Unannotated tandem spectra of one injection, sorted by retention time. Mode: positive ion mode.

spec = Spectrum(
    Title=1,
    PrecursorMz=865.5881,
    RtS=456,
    msms={865.5887: 100, 863.5502: 5, 864.0618: 3, 311.2895: 2, 861.6276: 1, 861.5721: 1, 862.5264: 1, 864.0037: 1, 309.2817: 1, 863.6339: 1, 861.5224: 1, 495.3602: 1, 184.0724: 1, 582.3161: 1}
)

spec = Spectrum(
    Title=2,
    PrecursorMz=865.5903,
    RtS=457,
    msms={865.5901: 100, 863.5624: 4, 864.0609: 2, 862.5878: 2, 861.5623: 2, 581.3193: 2, 311.2893: 2, 863.0146: 1, 861.9938: 1, 861.6224: 1, 861.5127: 1, 215.1280: 1, 864.0082: 1, 312.3002: 1}
)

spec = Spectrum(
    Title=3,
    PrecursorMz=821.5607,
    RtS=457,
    msms={821.5635: 100, 819.5315: 7, 820.0304: 7, 817.5239: 3, 818.5244: 2, 818.5984: 1, 537.2903: 1, 312.2926: 1, 819.0281: 1, 184.0726: 1, 283.2597: 1, 309.2790: 1, 201.1126: 1, 818.0504: 1}
)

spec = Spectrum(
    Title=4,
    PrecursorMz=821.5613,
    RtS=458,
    msms={821.5619: 100, 819.5208: 9, 820.0266: 5, 184.0755: 2, 309.2837: 2, 818.5121: 2, 817.5315: 2, 311.2943: 1, 537.2837: 1, 819.0112: 1, 818.9706: 1, 818.6042: 1, 312.3003: 1, 271.1503: 1}
)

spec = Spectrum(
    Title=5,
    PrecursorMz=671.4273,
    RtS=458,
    msms={671.4303: 100, 668.9424: 21, 311.2952: 14, 669.4373: 9, 667.9126: 7, 669.9196: 6, 89.0569: 5, 668.4106: 4, 283.2633: 4, 309.2753: 4, 312.3014: 4, 321.2356: 3, 133.0840: 3, 481.3405: 3}
)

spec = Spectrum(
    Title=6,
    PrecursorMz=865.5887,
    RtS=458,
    msms={865.5908: 100, 863.5630: 7, 862.5251: 2, 581.3139: 2, 309.2797: 2, 864.0524: 2, 862.5781: 2, 862.0553: 1, 184.0693: 1, 863.0252: 1, 861.6271: 1, 861.5917: 1, 215.1294: 1, 89.0587: 1}
)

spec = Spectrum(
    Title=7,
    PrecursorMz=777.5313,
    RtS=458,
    msms={777.5339: 100, 775.5043: 15, 776.0029: 9, 774.4916: 4, 309.2791: 3, 215.1263: 2, 774.5358: 2, 773.5032: 2, 774.0046: 2, 177.1087: 2, 199.1309: 2, 283.2635: 2, 311.2896: 1, 773.5711: 1}
)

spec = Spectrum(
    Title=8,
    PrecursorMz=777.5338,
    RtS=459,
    msms={777.5334: 100, 775.5030: 13, 776.0025: 10, 309.2747: 4, 774.4802: 2, 774.9816: 2, 773.4830: 2, 773.9713: 2, 773.5311: 2, 215.1296: 1, 493.2560: 1, 311.2909: 1, 312.2933: 1, 215.0863: 1}
)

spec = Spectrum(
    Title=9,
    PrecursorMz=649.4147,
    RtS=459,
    msms={649.4135: 100, 646.4574: 27, 311.2952: 22, 647.4586: 14, 645.4641: 12, 133.0843: 8, 645.9077: 6, 312.2994: 5, 184.0722: 5, 646.9142: 4, 638.9188: 3, 309.2692: 3, 117.0889: 3, 175.1307: 3}
)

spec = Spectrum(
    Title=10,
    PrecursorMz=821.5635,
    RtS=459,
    msms={821.5634: 100, 820.0243: 8, 819.5236: 8, 184.0745: 3, 817.5170: 3, 818.5107: 2, 818.5642: 2, 819.0244: 2, 423.3443: 2, 537.2831: 2, 312.2958: 2, 215.1256: 1, 310.2890: 1, 817.5881: 1}
)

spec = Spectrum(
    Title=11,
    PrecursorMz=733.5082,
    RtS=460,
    msms={733.5085: 100, 731.4813: 13, 731.9666: 5, 309.2819: 4, 215.1263: 3, 283.2639: 3, 311.2935: 3, 730.4572: 2, 730.9757: 2, 95.0831: 2, 731.1592: 2, 177.1118: 1, 729.7748: 1, 730.1313: 1}
)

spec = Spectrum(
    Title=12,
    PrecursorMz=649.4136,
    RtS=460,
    msms={649.4147: 100, 646.4591: 63, 647.4573: 32, 645.4553: 20, 311.2961: 18, 312.2937: 12, 646.8999: 10, 647.9088: 9, 645.9003: 7, 184.0765: 5, 307.2650: 5, 199.1348: 5, 137.1058: 5, 233.1770: 5}
)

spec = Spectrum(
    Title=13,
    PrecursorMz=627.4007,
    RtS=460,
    msms={627.4015: 100, 311.2958: 19, 625.4343: 18, 624.0353: 12, 312.2953: 8, 439.3553: 8, 624.3871: 7, 623.8860: 5, 624.9070: 4, 133.0817: 4, 625.3818: 4, 421.3552: 4, 616.4067: 4, 195.1322: 3}
)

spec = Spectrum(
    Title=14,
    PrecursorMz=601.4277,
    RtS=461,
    msms={601.4268: 100, 598.4001: 10, 311.2937: 9, 599.4039: 7, 598.8937: 7, 199.1320: 3, 309.2791: 3, 177.1121: 2, 598.4569: 2, 327.1843: 2, 598.9768: 2, 599.3293: 1, 321.7022: 1, 312.2935: 1}
)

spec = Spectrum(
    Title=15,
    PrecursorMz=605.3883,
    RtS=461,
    msms={605.3874: 100, 602.4313: 37, 311.2937: 13, 603.4380: 13, 601.4332: 7, 603.3980: 7, 312.2986: 5, 89.0595: 4, 594.8979: 4, 309.2817: 4, 602.9052: 3, 602.3693: 2, 319.2279: 2, 177.1096: 2}
)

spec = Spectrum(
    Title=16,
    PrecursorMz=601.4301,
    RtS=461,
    msms={601.4282: 100, 598.3981: 14, 311.2952: 9, 598.8981: 7, 599.4551: 5, 599.3875: 3, 309.2821: 3, 133.0884: 2, 312.3002: 2, 439.3618: 2, 89.0574: 2, 439.3448: 2, 119.0836: 1, 123.1148: 1}
)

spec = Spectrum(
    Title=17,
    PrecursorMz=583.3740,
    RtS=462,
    msms={583.3740: 100, 311.2964: 14, 581.4024: 5, 312.2980: 5, 580.3563: 3, 558.0147: 3, 309.2708: 3, 581.3549: 3, 133.0827: 2, 89.0569: 2, 579.8558: 2, 580.8800: 2, 85.0985: 2, 147.0795: 2}
)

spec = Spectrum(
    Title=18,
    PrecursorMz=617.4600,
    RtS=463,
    msms={617.4612: 100, 615.4083: 13, 540.0048: 5, 393.9699: 4, 331.9554: 4, 477.9919: 4, 475.9929: 3, 558.0134: 3, 245.9392: 3, 269.9364: 3, 227.9249: 2, 413.9767: 2, 247.9323: 2, 243.9431: 2}
)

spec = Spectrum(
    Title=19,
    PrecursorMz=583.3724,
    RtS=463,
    msms={583.3762: 100, 311.2950: 36, 581.3915: 16, 581.4543: 9, 265.1705: 8, 558.0130: 7, 254.1449: 7, 312.2971: 6, 581.8684: 6, 237.1539: 5, 171.1008: 5, 580.0084: 5, 135.1153: 5, 225.1367: 4}
)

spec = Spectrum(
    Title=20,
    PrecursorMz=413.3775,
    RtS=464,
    msms={413.3796: 100, 395.3681: 59, 396.3728: 11, 159.1150: 7, 213.1616: 6, 133.1011: 6, 109.0999: 6, 147.1147: 6, 173.1299: 5, 157.0990: 5, 187.1462: 5, 255.2107: 4, 231.1723: 4, 111.1144: 3}
)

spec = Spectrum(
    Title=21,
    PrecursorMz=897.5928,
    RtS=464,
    msms={897.5930: 100, 895.6353: 13, 893.5735: 4, 309.2751: 2, 893.6302: 2, 894.5936: 2, 894.5269: 2, 896.0653: 2, 893.6659: 2, 311.2945: 2, 283.2644: 1, 413.3876: 1, 894.6592: 1, 435.2051: 1}
)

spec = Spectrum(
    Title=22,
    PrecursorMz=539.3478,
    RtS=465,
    msms={539.3495: 100, 311.2957: 10, 537.3749: 9, 528.8505: 3, 232.1254: 3, 312.2923: 3, 495.2805: 3, 199.0927: 2, 213.1055: 2, 423.3595: 2, 536.8768: 2, 521.3707: 2, 125.0673: 2, 406.3508: 2}
)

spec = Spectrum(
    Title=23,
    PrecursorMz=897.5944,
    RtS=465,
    msms={897.5932: 100, 895.6360: 26, 894.5732: 7, 893.5827: 7, 893.6254: 6, 895.0687: 3, 894.0682: 3, 311.2914: 3, 895.7295: 2, 259.1535: 2, 133.0859: 2, 837.5195: 1, 323.2372: 1, 141.0855: 1}
)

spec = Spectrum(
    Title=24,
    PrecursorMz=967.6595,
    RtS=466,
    msms={967.6589: 100, 963.7051: 3, 311.2945: 3, 963.6213: 1, 964.6335: 1, 683.3840: 1, 312.2975: 1, 965.6104: 1, 133.0863: 1, 964.7118: 1, 177.1115: 1, 134.0876: 1, 964.0954: 1, 89.0579: 1}
)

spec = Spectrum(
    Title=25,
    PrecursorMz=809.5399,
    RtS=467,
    msms={809.5381: 100, 807.5795: 25, 184.0721: 8, 805.5201: 5, 806.5467: 4, 309.2830: 2, 807.0040: 2, 805.5980: 2, 133.0849: 1, 311.2977: 1, 283.2660: 1, 337.2371: 1, 807.1475: 1, 233.1782: 1}
)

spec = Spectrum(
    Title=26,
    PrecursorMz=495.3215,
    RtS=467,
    msms={495.3226: 100, 311.2932: 9, 493.3527: 8, 312.2990: 4, 133.0829: 4, 453.3321: 4, 177.1152: 3, 492.3731: 2, 492.3118: 2, 165.0908: 2, 265.1588: 2, 222.1291: 2, 493.4498: 2, 211.2110: 2}
)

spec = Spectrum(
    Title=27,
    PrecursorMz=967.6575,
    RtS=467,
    msms={967.6580: 100, 963.6979: 3, 312.2957: 3, 311.2962: 2, 965.6741: 1, 964.6282: 1, 964.7094: 1, 963.6414: 1, 309.2763: 1, 965.1023: 1, 683.3837: 1, 323.2609: 1, 962.7017: 1}
)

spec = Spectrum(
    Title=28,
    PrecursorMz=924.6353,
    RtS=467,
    msms={924.6342: 100, 922.0120: 5, 921.6091: 2, 311.2967: 2, 920.6697: 2, 640.3598: 1, 920.5887: 1, 639.3662: 1, 922.6166: 1, 283.2656: 1, 921.7094: 1}
)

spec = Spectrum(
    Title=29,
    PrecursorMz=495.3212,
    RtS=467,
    msms={495.3211: 100, 311.2932: 11, 453.3352: 8, 125.0947: 8, 493.3525: 5, 177.1110: 5, 95.0838: 5, 222.1505: 5, 96.0896: 4, 167.1480: 4, 387.3597: 4, 97.0698: 3, 153.1240: 3, 457.3678: 3}
)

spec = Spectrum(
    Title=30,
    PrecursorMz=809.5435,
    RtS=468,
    msms={809.5436: 100, 807.5791: 52, 805.5279: 29, 806.5404: 27, 184.0733: 19, 311.2897: 8, 309.2804: 5, 133.0849: 4, 808.0067: 4, 806.4645: 4, 283.2665: 4, 199.1308: 3, 185.0744: 3, 748.5324: 3}
)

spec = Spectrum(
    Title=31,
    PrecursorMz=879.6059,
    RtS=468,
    msms={879.6040: 100, 877.5912: 3, 311.2910: 1, 875.5664: 1, 312.2965: 1, 876.5927: 1, 875.6573: 1, 876.5582: 1, 876.6461: 1, 309.2815: 1, 852.0693: 1, 133.0856: 1, 215.1268: 1}
)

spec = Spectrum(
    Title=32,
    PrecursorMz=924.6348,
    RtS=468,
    msms={924.6349: 100, 922.0042: 2, 639.3616: 2, 311.2939: 2, 922.5581: 1, 922.6324: 1, 921.6370: 1, 920.6746: 1, 921.5610: 1, 640.3571: 1}
)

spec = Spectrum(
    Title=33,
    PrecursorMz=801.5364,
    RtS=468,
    msms={801.5361: 100, 184.0723: 18, 311.2936: 10, 798.5093: 7, 797.5182: 6, 799.5253: 6, 747.5135: 5, 799.0147: 5, 798.0056: 5, 133.0904: 4, 89.0569: 4, 285.2790: 4, 309.2758: 3, 215.1304: 3}
)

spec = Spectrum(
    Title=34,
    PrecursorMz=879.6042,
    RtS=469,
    msms={879.6049: 100, 875.6516: 1, 311.2929: 1, 876.6454: 1, 595.3276: 1, 312.2975: 1, 877.6043: 1, 877.5426: 1}
)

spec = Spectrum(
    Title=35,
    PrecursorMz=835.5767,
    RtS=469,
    msms={835.5782: 100, 833.5603: 6, 311.2955: 2, 551.3073: 2, 312.2974: 1, 832.5551: 1, 184.0744: 1, 832.5324: 1, 834.0264: 1, 831.6370: 1, 831.5771: 1, 833.0374: 1, 89.0566: 1, 133.0823: 1}
)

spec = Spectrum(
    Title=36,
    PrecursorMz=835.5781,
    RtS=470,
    msms={835.5777: 100, 833.5630: 3, 831.6288: 1, 311.2926: 1, 551.2997: 1, 832.6232: 1, 312.2967: 1}
)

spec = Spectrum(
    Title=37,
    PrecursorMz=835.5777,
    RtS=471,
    msms={835.5779: 100, 831.6224: 1, 311.2931: 1, 312.2977: 1, 833.5668: 1, 832.6229: 1}
)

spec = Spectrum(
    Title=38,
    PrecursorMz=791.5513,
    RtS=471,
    msms={791.5506: 100, 507.2756: 2, 311.2943: 1, 789.5382: 1, 312.3009: 1, 787.5920: 1}
)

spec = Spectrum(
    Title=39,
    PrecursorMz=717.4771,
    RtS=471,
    msms={717.4764: 100, 714.4837: 20, 715.4881: 13, 713.4814: 8, 659.4719: 6, 309.2745: 2, 227.1277: 2, 715.9629: 2, 714.5751: 2, 311.2932: 2, 441.2451: 2, 238.1696: 1, 312.3019: 1, 714.9658: 1}
)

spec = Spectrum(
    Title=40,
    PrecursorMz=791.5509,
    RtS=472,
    msms={791.5513: 100, 789.5344: 1, 787.5964: 1, 311.2926: 1, 312.2991: 1, 507.2812: 1}
)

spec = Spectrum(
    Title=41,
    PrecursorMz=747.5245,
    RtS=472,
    msms={747.5244: 100, 463.2498: 1, 312.2973: 1, 311.2937: 1}
)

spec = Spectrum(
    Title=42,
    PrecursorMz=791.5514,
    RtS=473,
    msms={791.5508: 100, 789.5296: 2, 311.2938: 1, 507.2791: 1, 312.2953: 1, 787.6083: 1}
)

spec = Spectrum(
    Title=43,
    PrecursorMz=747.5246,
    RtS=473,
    msms={747.5246: 100, 463.2512: 1, 311.2939: 1, 312.2990: 1, 744.5762: 1, 745.5011: 1}
)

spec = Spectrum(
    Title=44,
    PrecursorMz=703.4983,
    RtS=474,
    msms={703.4983: 100, 419.2252: 1, 312.2990: 1, 700.5461: 1}
)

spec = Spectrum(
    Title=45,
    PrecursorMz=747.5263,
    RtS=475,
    msms={747.5249: 100, 745.5067: 9, 311.2940: 2, 744.4852: 1, 744.9771: 1, 744.5772: 1, 312.3020: 1, 313.3022: 1, 745.9985: 1, 463.2519: 1, 743.5610: 1, 89.0593: 1, 378.2268: 1, 681.5201: 1}
)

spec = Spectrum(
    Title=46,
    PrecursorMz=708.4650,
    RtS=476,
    msms={708.4639: 100, 705.5021: 21, 704.4948: 17, 706.4855: 15, 705.9836: 15, 117.0894: 8, 175.1349: 4, 233.1740: 3, 309.2791: 3, 89.0564: 3, 311.2949: 3, 204.1525: 3, 177.1107: 2, 221.1454: 2}
)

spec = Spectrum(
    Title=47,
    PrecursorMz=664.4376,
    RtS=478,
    msms={664.4370: 100, 662.4658: 11, 661.9654: 10, 661.4681: 6, 653.4470: 4, 177.1112: 3, 660.4669: 3, 133.0835: 2, 89.0573: 2, 653.9536: 2, 654.4459: 2, 221.1396: 2, 184.0712: 2, 243.1551: 1}
)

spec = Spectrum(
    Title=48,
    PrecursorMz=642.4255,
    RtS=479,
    msms={642.4237: 100, 640.4478: 9, 639.9427: 6, 177.1142: 2, 133.0808: 2, 631.4418: 2, 632.4421: 2, 89.0589: 1, 221.1358: 1, 631.9391: 1, 639.4208: 1, 265.1637: 1, 298.1658: 1, 505.2871: 1}
)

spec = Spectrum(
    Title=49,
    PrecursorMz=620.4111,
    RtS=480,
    msms={620.4108: 100, 540.0040: 29, 477.9875: 11, 393.9710: 11, 558.0137: 10, 475.9925: 8, 331.9515: 7, 617.9318: 6, 269.9363: 6, 289.9415: 6, 413.9726: 6, 455.9844: 6, 415.9733: 5, 247.9312: 4}
)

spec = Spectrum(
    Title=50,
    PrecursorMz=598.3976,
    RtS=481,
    msms={598.3978: 100, 596.4225: 5, 595.9167: 4, 89.0574: 3, 177.1124: 2, 587.9183: 2, 587.4040: 2, 133.0855: 1, 232.1290: 1, 461.2618: 1, 254.1418: 1, 595.4004: 1, 137.1300: 1, 358.2683: 1}
)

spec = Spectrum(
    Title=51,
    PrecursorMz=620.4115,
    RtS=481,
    msms={620.4109: 100, 540.0052: 67, 477.9860: 31, 393.9719: 29, 558.0162: 24, 475.9917: 22, 331.9520: 20, 455.9883: 19, 247.9323: 17, 413.9757: 16, 245.9374: 16, 287.9444: 14, 248.9165: 13, 289.9432: 13}
)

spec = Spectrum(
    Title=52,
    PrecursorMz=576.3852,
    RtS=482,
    msms={576.3851: 100, 573.9042: 3, 565.8964: 2, 574.4141: 2, 89.0573: 2, 573.4260: 2, 565.3914: 2, 133.0831: 2, 177.1115: 1, 254.1419: 1, 439.2610: 1, 337.3130: 1, 566.3942: 1, 188.0978: 1}
)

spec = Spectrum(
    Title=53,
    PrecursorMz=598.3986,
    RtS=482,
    msms={598.3992: 100, 133.0840: 5, 587.9092: 4, 595.9155: 3, 587.4142: 3, 89.0572: 2, 588.4088: 2, 595.3970: 2, 579.4274: 2, 183.1089: 1, 596.4081: 1, 177.1161: 1, 232.1245: 1, 144.0732: 1}
)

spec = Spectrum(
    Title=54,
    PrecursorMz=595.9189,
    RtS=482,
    msms={587.4210: 100, 311.2940: 92, 595.9221: 84, 594.3756: 64, 579.4345: 62, 133.0866: 53, 341.3440: 48, 177.1120: 47, 566.4047: 44, 593.8803: 42, 461.2679: 42, 292.2267: 38, 441.2924: 37, 587.9144: 37}
)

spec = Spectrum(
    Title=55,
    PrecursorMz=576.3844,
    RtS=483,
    msms={576.3847: 100, 574.4028: 4, 133.0826: 3, 573.4104: 3, 565.3929: 3, 565.9004: 3, 210.1191: 2, 439.2509: 2, 337.2977: 1, 573.8998: 1, 243.1460: 1, 395.2178: 1, 569.3212: 1, 574.8760: 1}
)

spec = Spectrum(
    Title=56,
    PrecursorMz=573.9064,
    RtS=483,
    msms={571.4172: 100, 573.9089: 28, 565.3915: 25, 254.1422: 23, 133.0825: 19, 565.8964: 19, 188.1012: 18, 210.1212: 13, 439.7527: 13, 177.1104: 11, 232.1297: 9, 89.0629: 9, 516.3264: 9, 439.2547: 9}
)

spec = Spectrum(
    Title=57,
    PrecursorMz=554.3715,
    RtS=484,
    msms={554.3721: 100, 552.3914: 5, 551.3900: 4, 543.3777: 3, 543.8861: 3, 551.8920: 3, 133.0840: 2, 89.0558: 2, 417.2396: 2, 232.1251: 1, 544.3845: 1, 254.1397: 1, 177.1128: 1, 155.0972: 1}
)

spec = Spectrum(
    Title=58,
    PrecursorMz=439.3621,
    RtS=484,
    msms={439.3564: 100, 437.3423: 3, 135.0784: 3, 421.3218: 3, 97.1005: 3, 271.2058: 3, 287.2462: 2, 191.1781: 2, 205.1912: 2, 273.1841: 2, 95.0842: 2, 163.1064: 2, 175.1460: 2, 437.2940: 2}
)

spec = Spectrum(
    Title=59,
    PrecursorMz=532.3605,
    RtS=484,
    msms={532.3577: 100, 133.0841: 6, 89.0564: 5, 521.3678: 4, 177.1136: 3, 166.0898: 3, 227.1268: 3, 221.1376: 2, 341.3035: 2, 254.1468: 2, 199.1257: 2, 522.3667: 2, 117.0816: 2, 124.0846: 2}
)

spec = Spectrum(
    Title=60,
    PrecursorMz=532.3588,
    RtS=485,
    msms={532.3575: 100, 89.0589: 2, 395.2278: 2, 177.1110: 2, 521.3675: 1, 529.3991: 1, 175.1339: 1, 166.0885: 1, 521.8695: 1, 133.0826: 1, 199.1232: 1, 254.1416: 1, 117.0855: 1, 221.1031: 1}
)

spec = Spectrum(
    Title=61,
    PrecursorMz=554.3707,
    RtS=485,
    msms={554.3735: 100, 551.3856: 7, 133.0833: 5, 552.3884: 5, 544.3861: 3, 551.8890: 3, 101.0691: 2, 543.3838: 2, 543.8957: 2, 395.2104: 2, 144.0717: 2, 551.3128: 2, 232.1325: 2, 283.2858: 2}
)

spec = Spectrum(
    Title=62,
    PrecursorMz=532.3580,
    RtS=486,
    msms={532.3583: 100, 117.0904: 3, 89.0575: 2, 521.3674: 2, 529.3801: 2, 521.8644: 2, 177.1133: 2, 174.1481: 2, 210.1117: 1, 173.1456: 1, 395.7238: 1, 115.1114: 1, 175.1300: 1, 530.4059: 1}
)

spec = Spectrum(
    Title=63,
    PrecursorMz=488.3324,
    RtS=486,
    msms={488.3312: 100, 133.0830: 11, 177.1140: 7, 254.1450: 6, 199.1237: 5, 89.0556: 5, 124.0785: 4, 351.1996: 4, 485.3797: 4, 235.1308: 3, 388.0552: 3, 470.3621: 3, 99.0764: 3, 477.8575: 3}
)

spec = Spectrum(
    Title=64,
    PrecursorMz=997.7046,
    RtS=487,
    msms={997.7062: 100, 995.6640: 3, 993.6754: 3, 993.7167: 3, 994.6241: 2, 994.6733: 2, 994.1442: 2, 937.6392: 1, 995.7314: 1, 993.5580: 1, 89.0576: 1, 908.9950: 1, 996.1408: 1, 930.0814: 1}
)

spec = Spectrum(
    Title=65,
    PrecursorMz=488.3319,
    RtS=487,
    msms={488.3327: 100, 89.0569: 3, 477.3415: 3, 477.8415: 2, 351.2014: 1, 133.0844: 1, 210.1132: 1, 485.3839: 1, 199.1197: 1, 314.2403: 1, 486.8212: 1, 472.4086: 1, 486.3428: 1, 233.1138: 1}
)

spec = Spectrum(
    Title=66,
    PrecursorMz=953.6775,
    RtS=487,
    msms={953.6790: 100, 951.6264: 2, 949.7390: 2, 951.5695: 2, 951.6780: 2, 950.6208: 2, 950.6701: 1, 949.6648: 1, 311.2971: 1, 950.7401: 1, 949.6227: 1, 951.0925: 1, 952.0281: 1, 107.0856: 1}
)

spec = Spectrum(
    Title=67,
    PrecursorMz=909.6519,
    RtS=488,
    msms={909.6526: 100, 907.5838: 4, 906.6029: 3, 907.6369: 3, 311.2945: 3, 467.3468: 3, 905.6780: 3, 309.2815: 2, 907.0741: 2, 905.6165: 2, 908.0850: 2, 905.5600: 2, 877.5650: 1, 215.1268: 1}
)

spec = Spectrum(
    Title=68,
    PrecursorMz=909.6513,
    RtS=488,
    msms={909.6510: 100, 905.6987: 4, 907.5954: 2, 905.6543: 2, 906.5817: 2, 87.0417: 1, 906.0980: 1, 309.2766: 1, 133.0836: 1, 906.0573: 1, 906.6926: 1, 905.9439: 1, 908.0942: 1, 307.2856: 1}
)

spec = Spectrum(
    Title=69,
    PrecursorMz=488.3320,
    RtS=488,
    msms={488.3321: 100, 233.1154: 9, 89.0578: 5, 221.1406: 4, 234.1148: 4, 429.3514: 3, 485.3482: 3, 166.0911: 3, 203.0739: 3, 477.3258: 3, 337.3043: 3, 135.0796: 3, 309.2764: 2, 322.1888: 2}
)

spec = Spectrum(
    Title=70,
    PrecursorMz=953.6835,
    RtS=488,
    msms={953.6794: 100, 951.6445: 8, 952.1051: 5, 949.6370: 5, 133.0854: 5, 950.6503: 3, 950.6006: 3, 950.7167: 3, 283.2638: 3, 311.2940: 2, 489.3544: 2, 949.5633: 2, 950.1232: 2, 951.7696: 2}
)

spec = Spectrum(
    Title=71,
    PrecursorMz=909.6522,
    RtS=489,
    msms={909.6503: 100, 907.6097: 3, 905.6989: 2, 906.6987: 1, 906.5668: 1, 907.6653: 1, 905.5896: 1, 309.2763: 1, 908.0466: 1, 908.1017: 1, 906.0569: 1, 339.3265: 1, 357.1920: 1, 907.0803: 1}
)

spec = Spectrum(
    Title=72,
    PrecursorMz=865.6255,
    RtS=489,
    msms={865.6245: 100, 863.5666: 4, 864.0717: 3, 862.0402: 2, 863.6540: 2, 309.2788: 2, 862.5623: 2, 863.0547: 2, 861.6211: 2, 861.5602: 2, 863.4974: 1, 89.0596: 1, 311.2952: 1, 861.6741: 1}
)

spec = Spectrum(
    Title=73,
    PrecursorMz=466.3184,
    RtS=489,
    msms={466.3192: 100, 463.3722: 10, 445.3664: 8, 313.2587: 7, 148.0118: 7, 135.1144: 7, 449.3434: 7, 83.0839: 6, 342.2321: 5, 145.0714: 5, 188.0988: 5, 194.1293: 5, 215.1488: 5, 320.2346: 5}
)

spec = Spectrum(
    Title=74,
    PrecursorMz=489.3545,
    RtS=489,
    msms={489.3558: 100, 233.1143: 30, 234.1247: 20, 177.1117: 13, 265.2581: 11, 137.0901: 10, 133.0891: 9, 175.1335: 9, 141.0922: 8, 235.1317: 7, 187.1456: 7, 223.1712: 7, 361.2992: 7, 115.0750: 6}
)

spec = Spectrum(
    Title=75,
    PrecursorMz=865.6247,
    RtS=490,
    msms={865.6245: 100, 863.5585: 2, 184.0721: 2, 862.5697: 1, 864.0518: 1, 861.6791: 1, 311.2924: 1, 862.0339: 1, 309.2816: 1, 861.5283: 1, 861.5875: 1, 165.0589: 1}
)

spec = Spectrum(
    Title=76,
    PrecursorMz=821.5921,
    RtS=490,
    msms={821.5976: 100, 818.5166: 5, 819.5126: 5, 819.5412: 5, 819.5758: 5, 820.0104: 4, 818.0076: 4, 819.0038: 3, 184.0732: 2, 817.5228: 2, 817.6081: 2, 283.2587: 2, 664.4693: 2, 618.3592: 2}
)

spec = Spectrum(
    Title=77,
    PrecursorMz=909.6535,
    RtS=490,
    msms={909.6539: 100, 907.6157: 11, 905.5854: 9, 907.5569: 8, 906.6111: 7, 311.2925: 7, 908.0969: 6, 906.5663: 6, 589.3839: 6, 177.1110: 6, 907.0714: 6, 323.2634: 5, 906.0620: 5, 215.1302: 5}
)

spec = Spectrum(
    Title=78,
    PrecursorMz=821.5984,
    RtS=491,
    msms={821.5974: 100, 819.5941: 2, 819.5295: 2, 818.5172: 2, 817.6505: 2, 820.0294: 2, 817.5191: 2, 309.2805: 1, 818.6210: 1, 818.5668: 1, 215.1339: 1, 184.0704: 1, 283.2133: 1, 133.0965: 1}
)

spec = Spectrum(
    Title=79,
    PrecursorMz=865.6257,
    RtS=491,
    msms={865.6251: 100, 863.5518: 5, 863.6158: 3, 861.5730: 3, 862.5543: 3, 864.0455: 3, 309.2816: 3, 862.5383: 3, 862.0372: 2, 861.5236: 2, 184.0728: 2, 207.1358: 1, 133.0842: 1, 842.4302: 1}
)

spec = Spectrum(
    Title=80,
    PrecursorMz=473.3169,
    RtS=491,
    msms={361.1929: 100, 417.2542: 93, 473.3195: 78, 305.1278: 66, 249.0684: 40, 362.1942: 34, 418.2569: 25, 306.1346: 22, 250.0683: 9, 363.1943: 9, 471.3714: 7, 213.1451: 6, 173.0358: 4, 227.1213: 4}
)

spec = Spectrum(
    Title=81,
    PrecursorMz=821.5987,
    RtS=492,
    msms={821.5995: 100, 819.5335: 5, 818.0031: 2, 817.5248: 2, 820.0260: 1, 309.2802: 1, 818.5272: 1, 311.2958: 1, 817.6866: 1, 817.6284: 1, 819.0219: 1, 800.6172: 1, 818.9910: 1, 818.6370: 1}
)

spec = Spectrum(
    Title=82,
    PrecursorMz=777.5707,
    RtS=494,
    msms={777.5714: 100, 775.5057: 10, 773.9893: 7, 774.4870: 7, 273.1891: 4, 773.5059: 3, 309.2845: 3, 774.9706: 3, 311.2933: 3, 775.9701: 2, 215.1367: 2, 774.5809: 2, 184.0735: 2, 379.2088: 2}
)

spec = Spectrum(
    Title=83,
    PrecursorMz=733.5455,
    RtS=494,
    msms={733.5450: 100, 731.4702: 12, 731.9766: 2, 730.4674: 2, 730.5010: 1, 731.5803: 1, 117.0886: 1, 730.9615: 1, 729.9642: 1, 311.2912: 1, 731.1908: 1, 177.1157: 1, 475.2358: 1, 730.5894: 1}
)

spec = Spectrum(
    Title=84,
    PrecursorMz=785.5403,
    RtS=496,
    msms={785.5406: 100, 783.5024: 4, 782.4949: 4, 782.9893: 2, 782.5868: 2, 783.9835: 2, 302.2046: 2, 195.0579: 2, 312.2941: 2, 309.2852: 2, 781.4641: 2, 184.0747: 2, 87.0414: 2, 249.1807: 2}
)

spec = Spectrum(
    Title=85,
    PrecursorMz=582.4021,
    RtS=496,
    msms={582.4039: 100, 580.3968: 5, 579.4410: 4, 453.1669: 4, 560.9266: 4, 113.1366: 3, 299.2051: 3, 319.1455: 3, 301.2742: 3, 207.8063: 3, 245.2265: 3, 309.2904: 3, 367.2581: 3, 145.1037: 3}
)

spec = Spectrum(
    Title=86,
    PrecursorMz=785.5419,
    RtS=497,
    msms={785.5408: 100, 783.5068: 8, 309.2763: 7, 704.9510: 6, 782.9853: 5, 781.5692: 4, 782.4947: 4, 184.0690: 3, 312.2969: 3, 781.4969: 3, 233.1741: 3, 783.9813: 2, 782.0056: 2, 311.2955: 2}
)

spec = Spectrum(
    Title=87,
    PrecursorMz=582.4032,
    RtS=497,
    msms={582.4039: 100, 579.4799: 9, 327.1981: 9, 126.0752: 8, 89.0545: 8, 579.8990: 7, 173.1509: 6, 558.0201: 6, 579.4232: 6, 580.8941: 6, 174.1574: 6, 341.3343: 5, 177.1155: 5, 181.2058: 5}
)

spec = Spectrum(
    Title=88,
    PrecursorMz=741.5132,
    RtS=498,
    msms={741.5131: 100, 739.4818: 8, 311.2975: 3, 309.2769: 2, 738.5215: 2, 739.6450: 2, 739.5582: 2, 738.4566: 2, 149.1026: 2, 89.0570: 2, 199.1329: 2, 214.1394: 1, 737.5129: 1, 738.6805: 1}
)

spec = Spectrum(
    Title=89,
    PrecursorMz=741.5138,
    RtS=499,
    msms={741.5147: 100, 739.4681: 18, 739.5363: 16, 738.9792: 11, 739.9714: 11, 738.4780: 7, 133.0857: 4, 89.0565: 4, 321.2456: 4, 737.9731: 4, 739.9297: 4, 309.2843: 3, 508.2900: 3, 325.3048: 3}
)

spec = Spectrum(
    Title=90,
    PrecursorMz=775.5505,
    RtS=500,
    msms={773.5359: 100, 775.5427: 28, 244.1649: 25, 117.0897: 13, 199.1295: 11, 273.1864: 10, 255.1526: 9, 175.1305: 9, 186.1286: 8, 772.4813: 8, 771.5341: 7, 772.5585: 7, 302.2098: 7, 772.5170: 7}
)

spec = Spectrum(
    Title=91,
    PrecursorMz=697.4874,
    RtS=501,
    msms={697.4819: 100, 695.4508: 30, 695.9399: 23, 695.5089: 17, 694.4715: 16, 309.2690: 16, 694.4324: 13, 311.3018: 12, 167.1132: 10, 693.5202: 10, 141.1009: 9, 312.2907: 9, 694.5245: 9, 89.0551: 9}
)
